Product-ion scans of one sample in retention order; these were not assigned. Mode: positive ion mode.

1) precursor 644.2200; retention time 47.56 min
133.0860 11
149.0234 34
157.1224 45
159.1380 10
171.1382 8
175.1329 100
176.1364 13
227.2002 9
233.1747 40
255.2316 13
264.2685 8
291.2158 9
304.0973 10
307.2618 9
309.2787 10
312.3262 15
362.1391 10
413.2669 7

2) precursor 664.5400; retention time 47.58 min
149.0233 8
157.1223 10
171.1379 15
175.1329 22
199.1692 30
200.1724 4
227.2004 100
228.2038 17
233.1744 8
255.2316 36
256.2350 6
268.2632 2
283.2628 21
284.2665 4
340.3567 3
359.0269 3
495.2656 6
496.2684 2

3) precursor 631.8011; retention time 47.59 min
133.0862 10
149.0233 67
157.1223 44
159.1379 8
167.0340 7
175.1328 100
176.1365 10
177.0546 7
227.2004 16
228.2042 7
233.1745 43
250.2529 9
251.1856 6
264.2683 46
276.2690 7
278.2839 20
291.2131 9
413.2655 11

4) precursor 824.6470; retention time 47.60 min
59.0500 22
71.0862 5
87.0446 4
89.0602 2
95.0862 3
115.0756 3
117.0912 3
149.0234 9
227.2005 100
228.2038 15
255.2317 97
256.2349 16

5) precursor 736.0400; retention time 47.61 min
157.1223 17
167.0338 13
171.1379 77
172.1413 11
174.9921 19
175.1329 38
176.9893 6
184.0732 14
227.2004 31
233.1747 18
251.0001 8
309.2783 100
310.2817 25
328.2839 22
329.2882 6
520.3002 12
521.3035 25
522.3035 15

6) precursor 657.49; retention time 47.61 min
149.0234 18
157.1223 43
159.1380 10
175.1328 100
176.1363 10
227.2005 48
228.2038 8
233.1746 42
251.1851 7
291.2164 10
307.2625 7
309.2271 7
367.2682 7
416.1457 9
429.2321 20
430.2358 9
576.4932 7
621.4213 7

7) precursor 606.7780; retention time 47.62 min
133.0858 23
149.0232 26
157.1223 37
171.1377 11
175.1329 100
176.1361 9
227.2005 92
228.2038 63
233.1746 37
239.1083 16
240.1102 9
266.9590 12
285.0074 16
312.3258 28
359.0262 12
362.1394 9
411.3610 16
439.3931 64

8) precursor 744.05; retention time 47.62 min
157.1224 40
167.0338 36
175.1330 100
227.2004 30
233.1747 39
285.0093 47
299.0614 81
300.0621 33
313.2736 51
314.2766 30
355.0695 51
356.2122 35
357.2091 79
359.0282 86
360.0287 33
371.2244 38
413.2663 49
433.2322 41

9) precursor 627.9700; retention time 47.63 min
149.0233 50
157.1222 20
175.1328 42
223.0635 47
225.0424 42
227.2004 86
285.0093 100
286.0096 31
287.0068 19
299.0612 90
300.0617 30
355.0695 97
356.0699 46
357.0681 28
359.0281 54
360.0285 21
625.4647 35
626.4677 30

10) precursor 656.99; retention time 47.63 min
149.0233 21
157.1222 47
159.1377 10
173.1174 7
175.1329 100
176.1364 12
227.2004 43
228.2037 6
233.1744 41
291.2152 8
299.0615 11
309.2266 7
367.2699 8
429.2308 15
430.2377 10
447.2913 6
505.3382 8
576.4965 10

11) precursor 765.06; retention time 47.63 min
167.0339 58
175.1329 100
184.0733 22
213.1853 10
227.2005 30
233.1747 40
238.2528 16
241.2160 17
252.2684 16
255.2317 31
270.2784 12
307.2624 16
376.3186 39
393.2978 49
394.3013 14
413.2655 10
551.2823 12
591.5426 11

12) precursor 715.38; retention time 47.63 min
149.0233 22
171.1378 9
175.1329 19
195.0837 25
227.2003 18
233.1743 10
299.1094 12
301.1247 10
309.2783 12
331.0818 9
464.2367 17
504.2682 13
518.2842 9
520.3001 100
521.3032 38
658.3130 22
659.3177 11
715.3795 48

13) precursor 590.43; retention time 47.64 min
171.1376 5
175.1329 100
176.1364 6
227.2000 23
233.1740 38
285.0087 5
309.2263 7
362.1378 7
413.2664 19
420.1828 5
443.4228 12
461.4362 17
462.4363 5
489.1588 16
535.4741 46
536.4751 23
553.4831 25
554.4894 12

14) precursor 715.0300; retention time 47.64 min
149.0234 16
157.1223 8
175.1329 20
195.0838 23
227.2003 14
233.1745 9
299.1094 11
301.1259 9
331.0820 9
464.2372 15
504.2690 13
505.2726 6
518.2843 9
520.3003 100
521.3037 39
522.3027 9
658.3143 20
659.3170 11

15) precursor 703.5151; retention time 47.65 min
149.0233 100
150.0267 10
157.1222 10
167.0339 9
175.1329 28
223.0637 6
225.0426 6
227.2004 9
233.1747 11
285.0092 12
299.0613 12
312.3257 33
313.3288 10
355.0699 16
356.0701 7
359.0280 13
360.0286 5
393.2978 5

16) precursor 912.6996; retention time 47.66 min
71.0862 3
81.0706 2
87.0447 3
89.0602 5
95.0860 4
113.0600 2
117.0914 2
199.1693 3
227.2003 100
228.2038 14
255.2315 99
256.2349 16
283.2628 3

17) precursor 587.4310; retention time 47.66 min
149.0233 28
157.1224 43
175.1329 100
227.2006 31
228.2035 20
233.1748 33
264.0647 12
301.1411 11
304.0966 12
362.1397 13
413.2659 36
443.4226 13
461.4344 21
535.4716 46
536.4749 19
553.4835 29
554.4846 13
587.4387 14

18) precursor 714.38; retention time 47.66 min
149.0234 15
157.1223 7
175.1329 17
195.0838 21
227.2005 10
233.1745 7
299.1095 10
301.1249 8
331.0818 8
464.2373 12
504.2686 11
505.2726 6
518.2844 6
520.3004 100
521.3036 30
658.3141 20
659.3170 10
714.3770 74

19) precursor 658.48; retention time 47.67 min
149.0233 22
157.1222 41
159.1378 8
175.1329 100
176.1363 13
195.0832 9
227.2004 35
228.2040 10
233.1744 41
291.2158 7
299.0602 7
389.2501 8
447.2921 10
464.2366 17
505.3328 12
563.3758 10
576.4988 12
621.4168 9

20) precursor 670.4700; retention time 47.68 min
149.0233 68
157.1222 44
175.1329 100
227.2002 92
233.1741 39
239.2367 93
240.2406 21
285.0095 58
286.0091 21
299.0611 50
312.3260 51
355.0690 67
356.0691 22
359.0276 40
360.0273 23
361.0264 22
367.2852 20
385.2946 46

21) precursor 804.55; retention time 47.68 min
171.0052 4
175.1331 4
189.0160 5
227.2008 2
237.0099 2
301.1405 31
302.1433 6
357.2103 2
413.2657 100
414.2689 32
415.2712 6

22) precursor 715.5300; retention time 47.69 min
149.0233 20
157.1223 8
175.1329 22
195.0838 23
227.2004 18
233.1746 9
299.1095 11
301.1255 8
309.2780 6
331.0819 8
464.2371 14
504.2686 11
505.2731 6
520.3002 100
521.3036 42
522.3029 10
658.3140 18
659.3172 10

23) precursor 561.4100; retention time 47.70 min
117.0912 17
149.0233 14
150.0268 5
155.0103 5
157.1222 6
171.0992 2
173.0784 2
175.1329 11
183.0415 4
227.2003 100
228.2037 20
229.2063 3
233.1742 4
301.1410 4
413.2657 17

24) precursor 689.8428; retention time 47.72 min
149.0234 72
157.1224 41
159.1380 9
167.0340 10
171.1380 63
175.1329 100
184.0735 13
227.2005 90
233.1746 42
283.2630 18
285.0088 9
299.0614 13
301.0597 12
309.2786 71
310.2818 14
355.0696 10
357.0679 14
413.2657 12

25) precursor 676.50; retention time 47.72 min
149.0233 65
157.1223 47
159.1380 9
175.1329 100
176.1363 10
184.0734 29
187.1113 11
227.2004 23
233.1746 46
241.2155 8
255.2317 35
268.2632 11
282.2786 9
291.2133 7
307.2632 7
309.2261 8
340.3571 30
393.2986 11

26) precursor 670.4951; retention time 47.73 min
149.0234 68
157.1224 35
175.1329 96
225.0427 17
227.2004 100
233.1746 41
239.2369 69
285.0092 58
286.0095 18
299.0615 48
312.3256 42
355.0697 63
356.0704 24
357.0685 15
359.0278 30
361.0262 16
367.2831 17
385.2939 32

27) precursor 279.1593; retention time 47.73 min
57.0707 15
69.0706 2
71.0863 3
72.9378 3
83.0862 2
90.9482 5
109.0320 2
118.9429 41
136.9532 25
148.9900 2
149.0233 100
150.0267 9
160.9895 35
177.0049 3
179.0001 71
180.0024 4
197.0107 2
219.0479 2

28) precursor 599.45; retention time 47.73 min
133.0862 11
149.0233 46
157.1222 48
159.1378 9
175.1328 100
176.1363 9
227.2001 12
233.1743 40
255.2316 16
291.2167 7
309.2270 7
312.3255 12
313.3286 9
363.1725 17
367.2681 7
413.2643 8
447.2922 8
505.3322 6

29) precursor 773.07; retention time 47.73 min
175.1329 100
176.1361 11
184.0733 19
227.1999 8
233.1748 46
291.2164 9
301.1413 14
307.2619 14
309.2275 7
338.1939 8
356.2116 13
357.2105 14
370.2266 7
371.2255 12
383.2032 15
413.2658 58
414.2699 20
578.3414 13

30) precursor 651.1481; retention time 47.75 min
149.0234 21
157.1223 29
159.1376 7
171.1382 6
175.1329 71
176.1365 7
227.2001 16
233.1745 30
250.2524 21
264.2682 100
265.2716 20
278.2838 53
279.2870 13
312.3253 28
313.3304 7
340.3570 28
341.3611 6
518.4944 7

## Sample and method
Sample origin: Theonella swinhoei
Acquired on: Q Exactive
Strain: yellow chemotype
Material: whole sponge
Project: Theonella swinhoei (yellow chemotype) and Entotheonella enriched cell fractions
